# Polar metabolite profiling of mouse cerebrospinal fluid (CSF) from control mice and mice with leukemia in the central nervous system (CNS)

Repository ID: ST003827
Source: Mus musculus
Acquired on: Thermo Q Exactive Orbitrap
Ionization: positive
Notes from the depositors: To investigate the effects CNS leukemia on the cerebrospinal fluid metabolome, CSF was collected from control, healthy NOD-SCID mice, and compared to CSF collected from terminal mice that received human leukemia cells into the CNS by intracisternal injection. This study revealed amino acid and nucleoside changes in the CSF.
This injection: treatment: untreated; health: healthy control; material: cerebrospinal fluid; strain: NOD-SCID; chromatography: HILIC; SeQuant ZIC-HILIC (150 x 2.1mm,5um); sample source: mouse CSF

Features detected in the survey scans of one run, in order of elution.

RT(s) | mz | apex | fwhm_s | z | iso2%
132 | 572.257 | 1.9e6 | 8 | - | -
132 | 191.043 | 1.6e6 | 18 | - | -
132 | 398.128 | 1.4e6 | 13 | - | -
132 | 223.995 | 1.4e6 | 18 | - | -
132 | 169.072 | 1.0e6 | 19 | - | -
133 | 135.101 | 1.9e6 | 19 | - | -
133 | 222.031 | 1.9e6 | 16 | - | -
133 | 312.994 | 1.4e6 | 18 | - | -
133 | 256.109 | 9.1e5 | 16 | - | -
135 | 224.098 | 2.1e6 | 13 | - | -
135 | 312.099 | 2.0e6 | 14 | - | -
135 | 224.173 | 1.9e6 | 16 | - | -
135 | 151.086 | 1.8e6 | 14 | - | -
135 | 224.068 | 1.7e6 | 11 | - | -
135 | 224.101 | 1.5e6 | 16 | - | -
135 | 226.069 | 1.5e6 | 13 | - | -
135 | 227.078 | 1.2e6 | 18 | - | -
135 | 248.082 | 1.1e6 | 26 | - | -
135 | 170.096 | 9.4e5 | 14 | - | -
135 | 174.149 | 8.3e5 | 16 | - | -
136 | 352.141 | 1.1e6 | 18 | - | -
136 | 257.178 | 9.4e5 | 8 | - | -
136 | 133.086 | 9.1e5 | 26 | - | -
136 | 281.221 | 8.3e5 | 21 | - | -
136 | 418.198 | 6.6e5 | 13 | - | -
138 | 240.114 | 2.0e6 | 27 | - | -
138 | 167.106 | 1.4e6 | 16 | - | -
138 | 516.007 | 9.4e5 | 21 | - | -
138 | 242.111 | 8.6e5 | 13 | - | -
138 | 341.107 | 5.4e5 | 32 | - | -
138 | 343.113 | 5.0e5 | 19 | - | -
140 | 595.242 | 2.3e6 | 14 | 1 | -
140 | 270.088 | 1.5e6 | 18 | - | -
140 | 212.149 | 1.4e6 | 19 | - | -
140 | 181.079 | 1.4e6 | 11 | - | -
140 | 283.029 | 1.2e6 | 30 | - | -
140 | 160.087 | 5.2e5 | 10 | - | -
141 | 339.109 | 2.1e6 | 37 | - | -
141 | 138.994 | 1.8e6 | 32 | - | -
141 | 477.189 | 1.6e6 | 14 | - | -
141 | 589.186 | 1.1e6 | 13 | - | -
141 | 243.072 | 6.6e5 | 21 | - | -
141 | 216.123 | 6.5e5 | 48 | - | -
141 | 156.080 | 6.3e5 | 13 | - | -
141 | 314.180 | 6.2e5 | 8 | - | -
143 | 228.096 | 1.7e6 | 18 | - | -
143 | 441.213 | 1.6e6 | 14 | - | -
143 | 321.116 | 8.6e5 | 16 | - | -
143 | 111.044 | 8.3e5 | 34 | - | -
143 | 434.192 | 5.5e5 | 10 | - | -
144 | 221.125 | 2.1e6 | 19 | - | -
144 | 139.086 | 2.0e6 | 21 | - | -
144 | 241.076 | 1.6e6 | 18 | - | -
144 | 679.270 | 1.3e6 | 14 | - | -
144 | 242.062 | 1.2e6 | 14 | - | -
144 | 239.978 | 8.6e5 | 14 | - | -
144 | 414.233 | 8.4e5 | 30 | - | -
144 | 388.071 | 7.9e5 | 18 | - | -
144 | 123.040 | 4.9e5 | 53 | - | -
144 | 117.091 | 3.6e5 | 11 | - | -
146 | 342.109 | 2.0e6 | 18 | - | -
146 | 106.065 | 1.5e6 | 16 | - | -
146 | 244.090 | 1.4e6 | 19 | - | -
146 | 249.086 | 1.3e6 | 22 | - | -
146 | 141.070 | 1.2e6 | 14 | - | -
146 | 177.112 | 1.2e6 | 19 | - | -
146 | 221.021 | 1.1e6 | 10 | - | -
146 | 267.206 | 8.0e5 | 19 | - | -
146 | 238.063 | 7.7e5 | 35 | - | -
146 | 147.091 | 7.6e5 | 13 | - | -
146 | 181.097 | 6.2e5 | 18 | - | -
146 | 264.066 | 5.5e5 | 24 | - | -
146 | 479.186 | 5.4e5 | 10 | - | -
148 | 142.077 | 2.0e6 | 16 | - | -
148 | 223.071 | 1.1e6 | 32 | - | -
148 | 191.062 | 1.0e6 | 18 | - | -
148 | 272.104 | 9.1e5 | 24 | - | -
148 | 117.070 | 9.0e5 | 16 | - | -
148 | 179.025 | 8.5e5 | 24 | - | -
148 | 140.991 | 6.5e5 | 18 | - | -
148 | 222.095 | 6.2e5 | 13 | - | -
148 | 191.081 | 6.0e5 | 59 | - | -
148 | 345.162 | 5.9e5 | 27 | - | -
148 | 166.086 | 5.2e5 | 13 | - | -
148 | 295.092 | 5.1e5 | 59 | - | -
148 | 169.133 | 4.5e5 | 10 | - | -
148 | 478.193 | 4.1e5 | 10 | - | -
148 | 125.107 | 3.9e5 | 24 | - | -
149 | 167.073 | 1.3e6 | 13 | - | -
149 | 221.196 | 1.1e6 | 13 | - | -
149 | 472.194 | 6.1e5 | 13 | - | -
149 | 85.039 | 5.3e5 | 19 | - | -
149 | 242.174 | 3.8e5 | 10 | - | -
151 | 136.063 | 2.4e6 | 13 | 1 | -
151 | 168.078 | 1.8e6 | 18 | - | -
151 | 120.068 | 1.6e6 | 18 | - | -
151 | 326.134 | 1.6e6 | 26 | - | -
151 | 414.137 | 7.7e5 | 11 | - | -
151 | 340.144 | 7.4e5 | 16 | - | -
151 | 201.098 | 6.0e5 | 16 | - | -
151 | 395.174 | 5.1e5 | 18 | - | -
151 | 199.071 | 4.3e5 | 24 | - | -
151 | 196.080 | 2.9e5 | 11 | - | -
152 | 157.072 | 1.5e6 | 13 | - | -
152 | 167.087 | 1.3e6 | 13 | - | -
152 | 214.107 | 1.3e6 | 19 | - | -
152 | 226.118 | 9.6e5 | 19 | - | -
152 | 413.125 | 8.2e5 | 10 | - | -
152 | 124.076 | 7.8e5 | 27 | - | -
152 | 193.078 | 6.6e5 | 14 | - | -
152 | 211.045 | 6.6e5 | 22 | - | -
152 | 184.108 | 6.4e5 | 13 | - | -
154 | 156.138 | 2.0e6 | 53 | - | -
154 | 244.128 | 1.9e6 | 22 | - | -
154 | 167.075 | 1.3e6 | 14 | - | -
154 | 123.091 | 1.0e6 | 14 | - | -
154 | 173.092 | 8.3e5 | 16 | - | -
154 | 273.130 | 7.9e5 | 22 | - | -
154 | 181.026 | 7.7e5 | 10 | - | -
154 | 395.063 | 7.6e5 | 26 | - | -
154 | 613.231 | 7.3e5 | 11 | - | -
154 | 173.128 | 6.6e5 | 22 | - | -
154 | 271.054 | 6.2e5 | 18 | - | -
154 | 114.066 | 5.3e5 | 30 | - | -
154 | 167.023 | 4.5e5 | 16 | - | -
154 | 318.201 | 3.9e5 | 46 | - | -
154 | 116.107 | 3.2e5 | 10 | - | -
156 | 239.138 | 1.0e6 | 158 | - | -
156 | 273.144 | 9.5e5 | 24 | - | -
156 | 189.098 | 7.7e5 | 24 | - | -
156 | 289.186 | 5.2e5 | 14 | - | -
156 | 279.206 | 4.8e5 | 24 | - | -
156 | 316.149 | 4.3e5 | 22 | - | -
156 | 278.149 | 3.8e5 | 11 | - | -
156 | 155.106 | 3.5e5 | 19 | - | -
156 | 272.148 | 3.1e5 | 16 | - | -
157 | 172.133 | 1.7e6 | 30 | - | -
157 | 155.118 | 1.1e6 | 18 | - | -
157 | 279.097 | 1.1e6 | 30 | - | -
157 | 238.089 | 7.9e5 | 16 | - | -
157 | 183.113 | 5.4e5 | 32 | - | -
157 | 199.096 | 3.7e5 | 14 | - | -
157 | 360.179 | 3.4e5 | 24 | - | -
157 | 376.258 | 3.0e5 | 8 | - | -
157 | 290.159 | 2.9e5 | 11 | - | -
159 | 157.072 | 1.4e6 | 13 | - | -
159 | 148.087 | 6.8e5 | 24 | - | -
159 | 218.102 | 6.6e5 | 19 | - | -
159 | 294.213 | 5.8e5 | 16 | - | -
159 | 350.214 | 5.4e5 | 21 | - | -
159 | 239.097 | 5.1e5 | 19 | - | -
159 | 254.149 | 5.0e5 | 35 | - | -
159 | 265.190 | 4.9e5 | 21 | - | -
159 | 234.076 | 4.9e5 | 32 | - | -
159 | 272.160 | 4.6e5 | 65 | - | -
159 | 254.104 | 4.4e5 | 10 | - | -
159 | 397.154 | 3.7e5 | 14 | - | -
159 | 263.094 | 3.6e5 | 14 | - | -
159 | 276.133 | 3.5e5 | 16 | - | -
159 | 271.114 | 3.5e5 | 13 | - | -
159 | 255.133 | 3.2e5 | 19 | - | -
160 | 256.073 | 1.6e6 | 30 | - | -
160 | 127.050 | 1.1e6 | 16 | - | -
160 | 227.055 | 1.0e6 | 13 | - | -
160 | 107.060 | 9.6e5 | 37 | - | -
160 | 252.105 | 8.5e5 | 21 | - | -
160 | 127.039 | 8.1e5 | 16 | - | -
160 | 340.113 | 5.6e5 | 77 | - | -
160 | 258.070 | 5.4e5 | 19 | - | -
160 | 175.086 | 5.1e5 | 21 | - | -
160 | 308.069 | 4.2e5 | 13 | - | -
160 | 402.233 | 3.6e5 | 13 | - | -
160 | 161.071 | 3.6e5 | 24 | - | -
160 | 284.160 | 3.4e5 | 51 | - | -
160 | 221.200 | 3.3e5 | 6 | - | -
162 | 158.081 | 1.3e6 | 19 | - | -
162 | 89.060 | 1.1e6 | 19 | - | -
162 | 187.082 | 9.8e5 | 21 | - | -
162 | 219.108 | 8.1e5 | 16 | - | -
162 | 291.154 | 6.3e5 | 32 | - | -
162 | 214.118 | 4.9e5 | 18 | - | -
162 | 399.170 | 4.5e5 | 22 | - | -
162 | 188.055 | 3.6e5 | 14 | - | -
162 | 115.050 | 3.2e5 | 8 | - | -
162 | 234.206 | 3.1e5 | 18 | - | -
162 | 275.105 | 2.7e5 | 22 | - | -
164 | 110.060 | 1.2e6 | 16 | - | -
164 | 165.048 | 1.2e6 | 14 | - | -
164 | 196.154 | 8.3e5 | 13 | - | -
164 | 285.191 | 5.2e5 | 18 | - | -
164 | 198.112 | 4.9e5 | 26 | - | -
164 | 254.102 | 4.3e5 | 18 | - | -
164 | 229.104 | 3.3e5 | 32 | - | -
164 | 144.102 | 3.1e5 | 14 | - | -
165 | 203.102 | 7.3e5 | 19 | - | -
165 | 253.081 | 6.6e5 | 24 | - | -
165 | 170.044 | 6.0e5 | 19 | - | -
165 | 156.102 | 4.2e5 | 22 | - | -
165 | 298.185 | 3.7e5 | 61 | - | -
165 | 276.195 | 2.6e5 | 16 | - | -
